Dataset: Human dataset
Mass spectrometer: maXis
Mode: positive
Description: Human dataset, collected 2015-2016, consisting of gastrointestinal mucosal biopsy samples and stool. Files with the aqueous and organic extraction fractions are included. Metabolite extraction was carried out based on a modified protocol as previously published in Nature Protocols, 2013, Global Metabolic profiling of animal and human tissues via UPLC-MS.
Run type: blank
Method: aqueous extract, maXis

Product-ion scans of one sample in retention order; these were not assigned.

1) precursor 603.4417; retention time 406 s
#m/z|I(rel)
603.441|1.000
124.082|0.198
601.472|0.181
168.058|0.131
133.089|0.129
523.368|0.113
144.080|0.111
601.740|0.105
600.741|0.102
117.092|0.097
600.398|0.096
177.112|0.089
188.106|0.086
141.163|0.080
324.329|0.078
418.875|0.078
600.354|0.074
144.971|0.070

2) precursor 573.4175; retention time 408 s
#m/z|I(rel)
573.417|1.000
133.083|0.124
571.351|0.070
571.485|0.069
571.846|0.055
59.057|0.048
168.100|0.047
221.138|0.046
165.098|0.045
158.042|0.045
132.101|0.044
571.430|0.044
117.102|0.043
442.722|0.043
543.369|0.042
324.305|0.042
326.298|0.042
570.543|0.042

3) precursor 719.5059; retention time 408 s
#m/z|I(rel)
719.509|1.000
133.082|0.152
717.119|0.115
117.088|0.105
228.163|0.105
373.213|0.104
177.106|0.100
233.168|0.094
257.239|0.084
124.079|0.081
717.508|0.080
175.128|0.080
199.090|0.078
166.081|0.075
199.198|0.070
395.308|0.070
717.805|0.070
219.157|0.063

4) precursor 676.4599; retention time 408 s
#m/z|I(rel)
133.085|1.000
144.070|0.891
103.074|0.885
143.102|0.839
518.302|0.807
161.109|0.782
141.160|0.775
674.508|0.775
199.087|0.743
673.464|0.718
117.086|0.711
279.708|0.692
331.165|0.692
213.105|0.673
321.239|0.673
331.193|0.654
171.167|0.609
188.104|0.609

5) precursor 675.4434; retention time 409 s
#m/z|I(rel)
675.444|1.000
141.152|0.091
117.082|0.085
199.187|0.077
373.184|0.065
103.067|0.062
151.074|0.056
161.101|0.055
221.122|0.053
352.225|0.051
235.159|0.050
221.146|0.049
115.064|0.048
672.398|0.046
673.389|0.045
147.088|0.044
233.160|0.044
285.147|0.043

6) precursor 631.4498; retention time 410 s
#m/z|I(rel)
631.450|1.000
175.121|0.027
117.084|0.026
177.107|0.023
144.072|0.021
133.082|0.020
293.208|0.020
628.351|0.019
629.074|0.018
147.096|0.018
416.254|0.017
447.263|0.017
279.193|0.016
205.135|0.016
628.733|0.016
399.273|0.016
627.371|0.015
155.098|0.015

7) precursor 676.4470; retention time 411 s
#m/z|I(rel)
676.450|1.000
674.414|0.196
674.076|0.134
133.079|0.090
141.159|0.069
177.108|0.063
191.117|0.063
673.755|0.054
146.089|0.050
463.237|0.049
229.215|0.044
545.386|0.044
284.808|0.041
147.096|0.040
674.747|0.040
411.284|0.039
199.199|0.038
319.158|0.036

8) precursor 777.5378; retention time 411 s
#m/z|I(rel)
777.538|1.000
177.105|0.148
133.079|0.070
175.127|0.070
117.087|0.058
102.062|0.057
103.069|0.054
146.090|0.054
155.095|0.054
257.238|0.052
775.158|0.049
141.156|0.046
191.119|0.045
774.212|0.045
706.471|0.044
205.136|0.042
215.194|0.040
775.625|0.040

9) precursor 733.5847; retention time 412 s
#m/z|I(rel)
733.584|1.000
177.122|0.072
731.604|0.051
117.100|0.048
103.083|0.039
191.135|0.034
210.133|0.032
165.110|0.031
389.226|0.030
731.534|0.030
731.868|0.028
144.084|0.028
249.176|0.027
147.107|0.026
376.236|0.025
272.716|0.025
272.211|0.024
651.462|0.024

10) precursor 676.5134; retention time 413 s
#m/z|I(rel)
676.513|1.000
674.148|0.212
674.478|0.161
133.095|0.084
674.817|0.066
674.562|0.053
146.097|0.053
141.171|0.048
673.830|0.042
641.465|0.041
643.087|0.040
257.260|0.039
279.226|0.039
387.254|0.036
587.458|0.036
673.475|0.036
229.225|0.036
313.218|0.035

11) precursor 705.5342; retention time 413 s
#m/z|I(rel)
705.533|1.000
702.505|0.155
702.174|0.142
133.094|0.096
703.576|0.083
703.828|0.082
702.854|0.078
199.217|0.078
703.528|0.069
703.166|0.057
124.089|0.052
257.263|0.051
177.124|0.048
343.229|0.045
561.411|0.045
191.143|0.044
199.107|0.044
265.202|0.042

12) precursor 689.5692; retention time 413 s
#m/z|I(rel)
689.570|1.000
687.513|0.072
687.847|0.059
177.126|0.044
686.499|0.037
687.596|0.029
166.106|0.028
133.096|0.027
142.179|0.024
199.223|0.023
151.094|0.020
621.462|0.018
687.191|0.018
199.105|0.017
233.192|0.017
417.278|0.017
375.257|0.016
192.143|0.016

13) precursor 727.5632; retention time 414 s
#m/z|I(rel)
727.564|1.000
685.483|0.094
117.099|0.074
177.126|0.070
725.577|0.066
191.142|0.052
387.260|0.043
235.194|0.040
563.392|0.039
175.143|0.039
687.496|0.039
99.124|0.039
724.206|0.039
692.532|0.037
239.166|0.037
115.088|0.037
157.135|0.036
228.188|0.036

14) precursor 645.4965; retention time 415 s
#m/z|I(rel)
645.498|1.000
643.441|0.044
144.080|0.030
643.782|0.028
177.114|0.026
229.218|0.026
621.429|0.023
117.092|0.020
643.926|0.020
642.438|0.018
166.092|0.018
191.129|0.018
469.353|0.017
641.948|0.017
487.330|0.017
213.110|0.017
173.098|0.016
235.154|0.016

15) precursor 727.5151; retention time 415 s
#m/z|I(rel)
727.515|1.000
117.091|0.081
685.444|0.078
177.114|0.068
133.088|0.046
417.252|0.040
559.367|0.040
294.214|0.039
679.129|0.037
235.183|0.036
103.074|0.035
725.586|0.035
461.281|0.035
141.165|0.034
199.209|0.032
188.107|0.032
415.268|0.032
258.261|0.030

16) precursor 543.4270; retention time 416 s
#m/z|I(rel)
543.428|1.000
247.055|0.077
272.151|0.075
133.087|0.072
451.262|0.050
541.711|0.047
140.040|0.041
190.077|0.041
202.035|0.040
241.219|0.039
541.353|0.039
541.440|0.039
247.896|0.038
373.364|0.038
198.077|0.037
431.271|0.036
146.095|0.036
150.967|0.036

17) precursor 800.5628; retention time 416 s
#m/z|I(rel)
800.565|1.000
117.093|0.120
199.208|0.067
798.580|0.063
141.163|0.060
168.109|0.059
175.136|0.057
315.246|0.056
228.173|0.055
286.211|0.054
445.283|0.052
395.314|0.052
287.210|0.051
294.204|0.051
210.116|0.050
250.186|0.049
272.205|0.049
157.162|0.045

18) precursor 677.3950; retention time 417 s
#m/z|I(rel)
677.395|1.000
675.425|0.158
177.093|0.089
674.366|0.082
141.150|0.080
674.708|0.058
673.721|0.055
133.074|0.048
317.159|0.045
199.184|0.045
387.200|0.045
272.171|0.044
273.174|0.043
257.171|0.040
146.077|0.039
257.223|0.039
221.120|0.038
264.030|0.038

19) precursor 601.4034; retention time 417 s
#m/z|I(rel)
601.404|1.000
117.079|0.046
599.683|0.031
144.063|0.031
599.343|0.024
133.072|0.024
191.108|0.024
371.204|0.021
141.150|0.021
199.182|0.021
331.181|0.021
389.209|0.020
151.072|0.020
491.267|0.018
234.163|0.017
367.832|0.017
162.970|0.017
137.044|0.017

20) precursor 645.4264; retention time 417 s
#m/z|I(rel)
645.426|1.000
141.149|0.144
177.097|0.125
133.072|0.119
643.702|0.108
117.076|0.097
387.202|0.079
643.369|0.078
265.175|0.067
315.148|0.066
188.078|0.065
331.181|0.062
447.253|0.062
585.372|0.062
161.102|0.059
490.250|0.059
417.197|0.057
303.151|0.055

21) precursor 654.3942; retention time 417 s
#m/z|I(rel)
654.395|1.000
177.095|0.083
206.999|0.064
133.071|0.054
141.151|0.052
629.025|0.050
221.141|0.047
228.150|0.044
489.265|0.044
652.577|0.044
200.189|0.043
249.143|0.040
589.332|0.040
117.078|0.039
591.848|0.039
294.181|0.038
331.176|0.037
635.326|0.036

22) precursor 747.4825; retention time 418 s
#m/z|I(rel)
747.485|1.000
743.930|0.150
744.428|0.111
745.435|0.069
133.072|0.062
191.112|0.052
141.150|0.048
257.222|0.045
155.083|0.038
264.175|0.038
177.094|0.038
117.078|0.037
693.716|0.033
744.922|0.032
647.408|0.032
243.207|0.031
531.332|0.030
124.070|0.030

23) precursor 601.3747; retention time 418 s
#m/z|I(rel)
601.376|1.000
331.164|0.057
599.316|0.041
477.239|0.030
361.172|0.026
447.224|0.025
158.145|0.024
160.035|0.024
401.197|0.024
249.032|0.023
117.074|0.022
494.212|0.022
257.098|0.022
272.164|0.021
305.047|0.021
599.439|0.021

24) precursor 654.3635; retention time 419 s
#m/z|I(rel)
654.366|1.000
133.066|0.091
177.086|0.074
113.114|0.067
389.187|0.062
158.068|0.058
621.324|0.056
587.334|0.055
375.180|0.054
250.153|0.053
175.107|0.052
199.064|0.051
117.075|0.051
191.100|0.045
141.146|0.044
563.291|0.044
147.079|0.042
130.082|0.041

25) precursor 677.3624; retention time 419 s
#m/z|I(rel)
677.365|1.000
133.065|0.263
177.085|0.163
199.177|0.155
675.393|0.149
147.082|0.086
221.108|0.082
373.162|0.082
395.259|0.076
117.075|0.074
327.150|0.073
171.153|0.067
144.057|0.066
115.055|0.063
387.180|0.061
141.140|0.061
213.083|0.061
674.421|0.058

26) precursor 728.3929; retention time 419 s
#m/z|I(rel)
728.392|1.000
685.335|0.157
177.086|0.112
686.334|0.087
726.400|0.087
117.073|0.085
133.067|0.079
141.142|0.074
331.162|0.064
199.175|0.062
177.119|0.058
124.063|0.056
215.168|0.055
145.100|0.055
279.163|0.055
461.198|0.054
308.173|0.052
158.068|0.051

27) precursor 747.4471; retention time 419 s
#m/z|I(rel)
747.449|1.000
103.062|0.229
133.068|0.217
117.075|0.163
199.066|0.160
177.088|0.153
745.407|0.139
147.081|0.133
188.075|0.129
221.135|0.126
445.215|0.126
737.391|0.125
743.877|0.125
744.390|0.121
317.145|0.115
233.143|0.114
215.167|0.112
144.058|0.111

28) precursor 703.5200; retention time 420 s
#m/z|I(rel)
703.524|1.000
700.468|0.174
699.967|0.150
177.110|0.085
117.089|0.062
171.172|0.052
199.092|0.048
215.195|0.045
141.162|0.043
701.809|0.042
431.247|0.041
257.193|0.040
133.083|0.040
701.479|0.040
257.243|0.038
250.179|0.036
329.188|0.036
387.226|0.036

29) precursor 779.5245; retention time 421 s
#m/z|I(rel)
779.524|1.000
776.496|0.170
777.541|0.122
177.110|0.086
777.162|0.072
141.162|0.070
373.212|0.062
721.800|0.051
776.830|0.049
272.190|0.049
732.800|0.047
175.135|0.047
445.275|0.046
191.126|0.044
235.179|0.043
395.309|0.043
417.282|0.042
417.243|0.041

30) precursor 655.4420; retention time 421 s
#m/z|I(rel)
655.444|1.000
117.090|0.082
653.766|0.077
635.074|0.056
221.136|0.049
653.548|0.049
653.458|0.048
317.188|0.047
431.247|0.042
652.538|0.042
229.215|0.041
210.117|0.041
133.082|0.040
519.302|0.038
246.143|0.038
249.163|0.037
141.162|0.035
652.783|0.034

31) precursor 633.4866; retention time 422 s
#m/z|I(rel)
633.489|1.000
631.520|0.089
563.412|0.063
177.126|0.052
188.116|0.051
621.467|0.047
124.094|0.044
151.097|0.043
331.234|0.042
629.814|0.040
141.174|0.040
387.264|0.039
284.838|0.038
144.085|0.038
345.248|0.038
545.455|0.036
630.805|0.035
235.115|0.034

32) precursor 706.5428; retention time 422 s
#m/z|I(rel)
706.544|1.000
703.586|0.243
704.586|0.147
495.307|0.079
117.100|0.055
141.176|0.054
663.506|0.051
417.275|0.051
654.143|0.047
199.223|0.046
124.092|0.044
133.099|0.044
373.249|0.042
228.187|0.041
703.523|0.040
155.109|0.040
653.812|0.040
703.852|0.036

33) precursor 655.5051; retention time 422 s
#m/z|I(rel)
655.505|1.000
117.101|0.069
653.815|0.058
653.585|0.058
653.517|0.057
652.833|0.056
652.609|0.046
443.331|0.044
316.242|0.041
115.086|0.041
133.097|0.041
173.111|0.040
243.192|0.040
287.280|0.038
199.111|0.038
124.091|0.036
333.199|0.035
177.131|0.035

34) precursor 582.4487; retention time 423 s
#m/z|I(rel)
582.449|1.000
580.763|0.121
133.095|0.094
580.122|0.075
117.103|0.059
175.141|0.058
563.421|0.058
580.444|0.054
255.177|0.048
357.254|0.048
564.447|0.047
177.128|0.045
317.212|0.044
519.879|0.043
250.203|0.039
160.072|0.038
537.669|0.038
192.165|0.037

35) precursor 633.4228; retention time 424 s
#m/z|I(rel)
633.425|1.000
117.088|0.065
177.109|0.058
631.457|0.057
133.081|0.055
199.085|0.048
609.390|0.042
144.078|0.042
218.093|0.040
102.066|0.040
563.364|0.039
141.161|0.039
630.088|0.038
146.086|0.037
213.101|0.037
228.165|0.036
401.242|0.035
445.263|0.034

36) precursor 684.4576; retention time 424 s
#m/z|I(rel)
684.457|1.000
682.781|0.063
682.458|0.050
177.108|0.049
199.204|0.033
621.404|0.033
353.255|0.032
679.448|0.032
228.160|0.029
111.116|0.026
219.084|0.026
199.088|0.025
640.416|0.025
447.284|0.024
185.147|0.024
124.081|0.023
133.082|0.023
682.108|0.023

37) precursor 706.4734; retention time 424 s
#m/z|I(rel)
706.474|1.000
703.518|0.161
703.455|0.133
703.118|0.105
703.783|0.083
704.519|0.072
177.107|0.062
702.791|0.049
117.088|0.046
141.159|0.040
495.261|0.040
682.111|0.039
219.153|0.039
654.091|0.039
684.425|0.038
243.176|0.037
133.080|0.036
654.449|0.034

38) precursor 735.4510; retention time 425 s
#m/z|I(rel)
735.452|1.000
732.427|0.160
732.091|0.130
732.757|0.126
733.095|0.124
733.495|0.075
177.101|0.073
669.404|0.052
133.077|0.051
731.759|0.044
141.148|0.043
717.412|0.042
733.744|0.037
733.431|0.037
228.155|0.036
199.075|0.035
459.251|0.033
213.095|0.032

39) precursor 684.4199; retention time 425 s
#m/z|I(rel)
684.421|1.000
682.426|0.140
133.075|0.072
682.741|0.067
682.079|0.061
177.098|0.053
317.170|0.040
331.189|0.040
188.087|0.032
503.299|0.032
210.101|0.031
243.156|0.031
639.376|0.031
141.153|0.030
663.383|0.030
255.131|0.027
337.212|0.027
303.155|0.027

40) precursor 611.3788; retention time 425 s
#m/z|I(rel)
611.379|1.000
609.373|0.170
609.699|0.123
133.078|0.075
147.091|0.074
247.027|0.063
591.007|0.056
144.066|0.055
525.807|0.053
608.448|0.053
590.681|0.051
177.104|0.049
609.439|0.047
249.044|0.047
103.065|0.044
161.101|0.043
609.482|0.043
547.290|0.042

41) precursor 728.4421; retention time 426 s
#m/z|I(rel)
728.445|1.000
177.099|0.092
286.191|0.092
703.081|0.085
117.082|0.081
726.457|0.078
726.170|0.077
703.413|0.077
141.156|0.075
279.177|0.074
257.225|0.073
219.140|0.070
201.163|0.068
133.082|0.064
243.213|0.063
557.322|0.063
621.380|0.058
679.415|0.058

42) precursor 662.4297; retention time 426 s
#m/z|I(rel)
662.430|1.000
659.481|0.089
133.079|0.054
505.300|0.048
639.731|0.045
660.480|0.042
659.417|0.039
439.183|0.034
495.256|0.033
658.753|0.033
607.360|0.032
331.195|0.030
132.105|0.030
264.068|0.030
447.279|0.030
639.400|0.030
147.095|0.029
199.084|0.028

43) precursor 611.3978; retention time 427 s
#m/z|I(rel)
611.399|1.000
609.722|0.117
609.384|0.108
590.696|0.086
141.161|0.063
166.083|0.062
144.069|0.047
249.029|0.045
133.079|0.042
591.044|0.041
103.071|0.038
263.074|0.038
117.086|0.034
199.190|0.034
355.230|0.033
577.627|0.031
272.189|0.031
609.498|0.029

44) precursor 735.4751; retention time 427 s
#m/z|I(rel)
735.477|1.000
732.449|0.111
144.072|0.082
733.476|0.082
133.081|0.073
147.097|0.064
732.789|0.063
257.233|0.058
733.118|0.054
732.113|0.054
215.190|0.052
117.085|0.051
733.491|0.047
265.181|0.045
195.112|0.045
731.465|0.045
331.189|0.044
221.153|0.043

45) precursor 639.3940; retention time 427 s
#m/z|I(rel)
639.396|1.000
185.148|0.159
117.087|0.142
133.081|0.139
283.247|0.137
228.161|0.121
475.270|0.120
257.236|0.119
191.010|0.100
591.037|0.100
151.077|0.097
331.194|0.092
615.051|0.092
621.395|0.087
103.073|0.084
232.117|0.082
141.156|0.082
481.215|0.082

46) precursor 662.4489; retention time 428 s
#m/z|I(rel)
662.450|1.000
659.443|0.063
215.196|0.062
659.497|0.053
178.113|0.052
659.753|0.046
177.108|0.044
190.078|0.037
147.102|0.036
121.099|0.033
660.915|0.033
117.089|0.033
627.894|0.032
659.099|0.031
640.075|0.028
133.083|0.028
660.101|0.027
205.138|0.027

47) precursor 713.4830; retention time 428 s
#m/z|I(rel)
713.483|1.000
133.083|0.054
177.110|0.053
279.204|0.044
146.091|0.041
465.309|0.039
688.107|0.039
171.174|0.038
199.090|0.038
191.131|0.038
711.500|0.037
273.234|0.036
233.172|0.036
141.161|0.035
221.135|0.034
286.207|0.033
255.159|0.032
668.753|0.032

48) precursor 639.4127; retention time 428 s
#m/z|I(rel)
639.414|1.000
133.085|0.192
283.256|0.150
637.536|0.149
637.758|0.143
144.077|0.127
621.410|0.124
117.089|0.121
317.189|0.116
530.331|0.116
623.419|0.113
191.125|0.112
595.387|0.105
417.241|0.103
185.149|0.102
471.309|0.102
515.349|0.101
169.083|0.099

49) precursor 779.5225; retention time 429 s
#m/z|I(rel)
779.523|1.000
777.557|0.101
141.162|0.089
133.083|0.074
417.238|0.068
294.208|0.064
199.208|0.062
117.090|0.061
755.819|0.061
691.463|0.060
144.071|0.053
309.711|0.053
177.110|0.050
777.541|0.049
507.274|0.049
732.453|0.048
375.237|0.046
536.974|0.045

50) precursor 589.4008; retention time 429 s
#m/z|I(rel)
589.401|1.000
587.436|0.085
133.083|0.068
191.132|0.061
147.099|0.061
373.213|0.058
587.387|0.047
563.363|0.045
117.090|0.044
429.800|0.042
514.325|0.042
331.879|0.041
210.097|0.040
249.055|0.040
561.349|0.040
586.698|0.040
570.703|0.039
577.858|0.039

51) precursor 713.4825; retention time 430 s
#m/z|I(rel)
713.482|1.000
711.499|0.133
166.085|0.078
117.090|0.077
711.943|0.068
177.109|0.058
219.159|0.050
229.211|0.049
243.225|0.047
144.071|0.047
141.161|0.045
453.341|0.045
317.203|0.044
221.143|0.043
249.037|0.043
175.129|0.043
658.746|0.042
233.173|0.041

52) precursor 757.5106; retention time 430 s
#m/z|I(rel)
757.511|1.000
755.826|0.114
133.086|0.107
177.110|0.077
755.498|0.076
141.160|0.067
151.085|0.063
737.473|0.061
213.159|0.061
736.825|0.056
317.186|0.053
199.201|0.051
250.175|0.050
228.165|0.048
712.810|0.048
738.139|0.046
731.453|0.045
565.309|0.044

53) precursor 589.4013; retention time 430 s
#m/z|I(rel)
589.400|1.000
203.112|0.115
177.110|0.107
587.442|0.103
161.113|0.094
373.223|0.072
186.005|0.068
586.397|0.068
205.140|0.067
410.110|0.067
425.328|0.065
537.379|0.064
579.360|0.064
312.203|0.062
102.066|0.061
162.045|0.061
175.128|0.061
213.081|0.060

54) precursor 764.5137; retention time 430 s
#m/z|I(rel)
764.514|1.000
717.461|0.087
761.568|0.082
141.162|0.059
117.091|0.056
250.177|0.051
133.085|0.051
205.143|0.051
722.797|0.048
161.117|0.046
762.509|0.045
206.137|0.044
761.484|0.043
615.453|0.043
734.491|0.043
215.197|0.040
722.464|0.040
317.256|0.039

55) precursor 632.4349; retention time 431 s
#m/z|I(rel)
632.437|1.000
133.083|0.164
629.736|0.153
235.173|0.140
331.209|0.114
185.190|0.113
309.075|0.109
508.324|0.109
191.128|0.107
629.471|0.101
211.794|0.094
199.105|0.093
188.096|0.091
321.184|0.091
264.211|0.090
472.749|0.088
250.038|0.085
468.295|0.085

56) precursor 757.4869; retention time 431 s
#m/z|I(rel)
757.487|1.000
117.085|0.139
257.238|0.138
755.484|0.124
199.201|0.102
133.083|0.101
419.250|0.097
755.808|0.086
662.426|0.078
177.102|0.073
155.134|0.072
331.193|0.072
301.208|0.061
430.831|0.060
720.955|0.060
215.196|0.055
317.179|0.054
736.453|0.051

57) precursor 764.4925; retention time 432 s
#m/z|I(rel)
764.494|1.000
257.235|0.098
761.545|0.092
722.123|0.084
762.550|0.080
233.158|0.076
161.110|0.075
199.193|0.064
177.103|0.063
721.450|0.060
447.252|0.055
761.459|0.054
133.087|0.054
228.166|0.054
235.167|0.050
117.084|0.048
180.094|0.045
403.240|0.043

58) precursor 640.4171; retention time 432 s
#m/z|I(rel)
640.417|1.000
283.250|0.078
117.084|0.077
257.175|0.062
212.072|0.061
638.501|0.058
195.104|0.058
143.100|0.055
141.154|0.052
177.105|0.052
496.822|0.052
199.197|0.051
343.197|0.051
249.035|0.049
142.089|0.046
621.040|0.042
598.355|0.042
175.132|0.041

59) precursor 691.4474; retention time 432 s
#m/z|I(rel)
691.449|1.000
688.425|0.100
688.755|0.095
689.092|0.081
688.089|0.074
117.085|0.065
133.080|0.059
689.473|0.058
453.339|0.047
689.423|0.044
668.421|0.043
190.058|0.040
243.218|0.039
649.400|0.038
261.143|0.038
175.127|0.037
188.093|0.036
199.193|0.036

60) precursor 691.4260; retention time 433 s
#m/z|I(rel)
691.426|1.000
688.739|0.164
688.069|0.114
133.075|0.106
117.083|0.090
688.403|0.083
171.161|0.076
141.154|0.052
206.781|0.050
213.094|0.050
634.386|0.048
644.057|0.048
689.401|0.048
689.468|0.048
199.191|0.046
678.079|0.042
227.105|0.042
227.169|0.042
